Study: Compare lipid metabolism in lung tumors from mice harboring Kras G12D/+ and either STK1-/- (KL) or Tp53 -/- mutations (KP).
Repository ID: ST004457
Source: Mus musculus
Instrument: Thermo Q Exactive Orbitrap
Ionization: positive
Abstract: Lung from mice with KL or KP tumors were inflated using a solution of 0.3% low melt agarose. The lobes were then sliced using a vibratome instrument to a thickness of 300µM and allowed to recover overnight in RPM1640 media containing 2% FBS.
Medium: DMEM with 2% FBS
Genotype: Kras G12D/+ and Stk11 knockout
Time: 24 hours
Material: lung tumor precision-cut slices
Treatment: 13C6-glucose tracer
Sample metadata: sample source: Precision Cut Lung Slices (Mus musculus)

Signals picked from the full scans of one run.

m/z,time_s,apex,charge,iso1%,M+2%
851.657,743,9.4e5,-,-,-
848.647,743,9.4e5,-,-,-
1552.128,743,4.2e6,1,106,-
1604.200,743,2.7e6,1,115,-
778.564,743,2.1e6,-,-,-
806.605,743,1.8e6,1,61,33
1584.098,743,1.4e6,1,146,94
812.544,743,1.3e6,-,-,-
762.543,744,6.4e6,1,52,-
1626.146,744,3.8e6,1,97,43
630.509,744,3.5e6,1,36,-
633.519,744,3.0e6,1,51,-
804.591,744,2.3e6,1,60,-
651.535,744,2.1e6,1,59,-
1581.203,744,1.9e6,-,-,-
901.805,744,1.8e6,-,-,-
1526.114,744,1.8e6,1,89,89
971.789,744,9.2e5,-,-,-
744.666,744,8.6e5,-,-,-
1562.149,744,1.8e6,1,120,62
893.832,744,1.6e6,1,56,-
801.562,744,1.6e6,-,-,-
763.666,744,9.9e5,-,-,-
1602.146,745,8.4e6,1,93,58
1544.163,745,8.1e6,1,92,108
832.582,745,6.0e6,-,-,-
1536.133,745,2.5e6,-,-,-
829.664,745,2.0e6,-,-,-
822.641,745,1.9e6,-,-,-
1538.146,745,1.7e6,1,95,-
910.632,745,1.6e6,1,59,-
776.616,745,1.2e6,-,-,-
819.629,745,1.1e6,-,-,-
1606.208,745,1.5e6,1,56,-
1592.164,745,1.1e6,-,-,-
1560.181,745,8.8e5,1,145,-
751.595,746,5.3e6,1,40,-
1560.097,746,3.5e6,1,111,78
825.650,746,2.5e6,1,76,98
1580.199,746,2.2e6,-,-,-
1520.100,746,1.5e6,-,-,-
780.591,746,4.3e6,1,48,-
833.586,746,2.9e6,-,-,-
797.636,746,2.0e6,-,-,-
823.644,746,1.9e6,-,-,-
1534.184,746,1.9e6,1,88,-
732.695,746,1.2e6,-,-,-
607.512,746,1.0e6,-,-,-
628.538,747,2.7e6,-,-,-
1502.115,747,2.4e6,1,85,-
799.644,747,2.4e6,-,-,-
824.646,747,2.1e6,-,-,-
734.626,747,1.9e6,-,-,-
1494.087,747,1.8e6,1,73,87
1619.247,747,1.2e6,1,68,-
785.612,747,9.8e5,-,-,-
1538.196,747,9.7e5,-,-,-
589.483,747,8.1e5,-,-,-
801.651,747,3.4e6,1,58,75
1550.192,747,2.2e6,1,61,-
610.523,747,9.4e5,-,-,-
1517.131,747,9.1e5,-,-,-
1582.208,747,8.1e5,-,-,-
1486.121,748,6.9e6,1,104,56
726.600,748,4.7e6,1,47,100
724.594,748,4.2e6,1,40,-
1519.093,748,1.6e6,-,-,-
1493.078,748,1.2e6,-,-,-
1595.247,748,1.2e6,-,-,-
1466.149,748,1.2e6,1,97,-
818.569,748,9.1e5,-,-,-
716.625,748,8.9e5,-,-,-
1436.142,748,7.7e6,1,93,-
627.535,748,5.6e6,-,-,-
1478.153,748,3.8e6,1,89,-
860.616,748,3.5e6,1,54,-
606.509,748,2.7e6,-,-,-
800.647,748,2.0e6,-,-,-
798.641,748,2.0e6,-,-,-
1338.871,748,1.9e6,1,51,-
805.664,748,1.9e6,-,-,-
793.623,748,1.8e6,1,66,-
723.591,748,1.4e6,-,-,-
784.608,748,1.0e6,-,-,-
1512.185,748,9.5e5,-,-,-
730.614,749,7.0e6,1,40,61
1512.097,749,5.2e6,1,82,47
790.536,749,4.3e6,1,46,-
1452.136,749,4.1e6,1,89,-
731.692,749,2.5e6,-,-,-
1462.121,749,2.3e6,1,75,59
603.535,749,2.0e6,1,45,-
609.519,749,1.9e6,-,-,-
1531.145,749,1.8e6,-,-,-
756.592,749,1.3e6,-,-,-
1492.074,749,1.5e6,-,-,-
743.623,750,8.4e6,1,32,-
728.561,750,3.3e6,1,37,-
886.632,750,2.5e6,1,72,23
547.472,750,6.0e6,1,42,-
585.519,750,5.5e6,1,35,13
748.567,750,4.4e6,1,37,-
1532.190,750,4.1e6,1,61,-
844.585,750,2.1e6,1,69,-
582.509,751,8.1e6,1,37,12
737.646,751,1.6e6,-,-,-
714.544,751,1.6e6,-,-,-
656.525,751,5.5e6,1,36,15
537.535,751,4.1e6,1,32,-
1489.139,751,2.6e6,-,-,-
743.577,751,2.3e6,-,-,-
741.560,751,1.9e6,-,-,-
771.637,751,1.8e6,-,-,-
857.792,751,1.5e6,-,-,-
853.778,751,1.4e6,-,-,-
906.791,751,1.4e6,-,-,-
1465.136,751,1.2e6,-,-,-
861.669,751,9.7e5,-,-,-
1491.151,751,8.6e5,-,-,-
782.606,752,4.2e6,1,53,-
829.678,752,4.2e6,1,46,-
550.482,752,4.0e6,1,41,-
730.625,752,3.8e6,1,62,-
659.535,752,3.7e6,-,-,-
1563.116,752,1.6e6,-,-,-
854.781,752,1.4e6,-,-,-
831.636,752,1.3e6,-,-,-
1440.171,752,6.7e6,1,81,37
732.631,752,4.9e6,1,49,88
1480.165,752,2.8e6,1,107,-
778.612,752,2.3e6,-,-,-
1554.188,752,1.9e6,1,131,-
797.579,753,7.6e6,1,34,23
858.666,753,3.9e6,1,64,-
764.559,753,3.5e6,-,-,-
728.618,753,3.2e6,1,46,-
726.611,753,2.3e6,1,61,-
1337.867,753,2.1e6,-,-,-
678.544,753,2.1e6,1,46,-
797.622,753,1.9e6,-,-,-
767.687,753,1.5e6,1,57,-
855.784,753,1.5e6,1,54,-
1560.208,753,1.2e6,-,-,-
1499.213,753,9.4e5,1,116,-
742.573,754,5.7e6,-,-,-
1454.150,754,3.4e6,1,100,43
970.719,754,2.1e6,1,62,-
858.598,754,2.0e6,1,56,-
816.551,754,1.2e6,-,-,-
831.685,754,1.2e6,-,-,-
746.594,754,6.2e6,-,-,-
758.605,754,1.2e6,1,63,-
778.627,754,1.0e6,-,-,-
931.807,754,9.7e5,-,-,-
716.559,754,8.6e5,-,-,-
785.653,755,7.3e6,-,-,-
777.610,755,6.5e6,-,-,-
765.563,755,1.8e6,-,-,-
1464.174,755,1.7e6,1,90,-
787.658,755,1.5e6,-,-,-
684.203,755,4.9e6,1,43,25
778.575,755,3.4e6,-,-,-
802.574,755,2.3e6,1,51,-
1512.138,755,2.0e6,-,-,-
1470.089,755,1.7e6,1,93,63
1496.103,755,1.4e6,1,67,46
716.593,755,1.1e6,-,-,-
1581.205,755,1.1e6,-,-,-
726.587,755,1.0e6,-,-,-
1422.125,756,1.4e6,1,96,-
618.508,756,1.0e6,-,-,-
1483.180,756,9.2e5,-,-,-
635.535,756,3.7e6,-,-,-
1404.080,756,2.2e6,1,85,-
1496.146,756,1.4e6,1,83,-
797.653,757,8.4e6,1,58,22
951.800,757,2.9e6,-,-,-
779.579,757,2.0e6,-,-,-
561.524,757,1.9e6,1,41,-
808.621,757,1.3e6,-,-,-
1472.142,757,1.3e6,1,62,-
1448.141,757,1.2e6,-,-,-
551.503,757,1.2e6,-,-,-
827.626,757,1.2e6,-,-,-
768.634,757,1.0e6,1,59,-
861.805,757,9.8e5,-,-,-
634.531,757,9.1e5,-,-,-
1513.141,757,1.6e6,-,-,-
951.822,757,1.5e6,-,-,-
1520.105,757,1.3e6,1,82,-
812.752,757,1.1e6,-,-,-
816.588,757,1.1e6,-,-,-
858.795,757,1.0e6,-,-,-
1490.190,757,9.0e5,-,-,-
660.541,758,4.4e6,-,-,-
1454.095,758,4.3e6,1,106,57
859.798,758,1.4e6,-,-,-
848.697,758,1.2e6,-,-,-
1562.153,758,9.8e5,1,86,-
611.535,758,6.4e6,1,33,9
